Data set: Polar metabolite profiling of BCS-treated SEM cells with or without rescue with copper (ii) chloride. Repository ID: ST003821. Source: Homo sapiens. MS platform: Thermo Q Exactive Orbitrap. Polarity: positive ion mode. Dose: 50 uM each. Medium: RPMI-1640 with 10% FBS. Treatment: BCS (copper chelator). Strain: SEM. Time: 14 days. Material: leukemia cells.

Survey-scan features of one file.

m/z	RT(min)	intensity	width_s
346.112	7.02	1.3e5	9
255.050	7.02	1.2e5	10
375.091	7.02	1.2e5	10
299.074	7.02	1.2e5	13
274.092	7.02	1.2e5	21
313.054	7.02	1.1e5	6
218.066	7.02	1.1e5	30
391.086	7.02	1.1e5	10
297.058	7.02	1.1e5	6
355.063	7.02	1.1e5	10
169.050	7.02	1.0e5	6
212.055	7.02	1.0e5	7
288.107	7.02	9.2e4	56
190.071	7.04	7.0e5	10
129.066	7.04	5.9e5	13
225.039	7.04	4.7e5	10
265.032	7.04	4.7e5	7
222.097	7.04	3.8e5	16
199.071	7.04	2.6e5	13
276.071	7.04	2.6e5	10
360.128	7.04	2.6e5	6
164.055	7.04	2.5e5	10
361.076	7.04	2.3e5	9
198.055	7.04	2.3e5	10
124.039	7.04	2.2e5	13
277.102	7.04	1.7e5	15
261.061	7.04	1.6e5	9
281.005	7.04	1.6e5	7
112.039	7.04	1.4e5	15
362.107	7.04	1.4e5	9
302.086	7.04	1.3e5	16
343.064	7.04	1.3e5	9
233.077	7.04	1.2e5	6
203.066	7.04	1.1e5	10
195.061	7.04	1.0e5	10
156.029	7.04	1.0e5	6
328.011	7.04	9.4e4	142
191.103	7.07	7.4e5	24
234.097	7.07	6.3e5	16
206.066	7.07	3.7e5	10
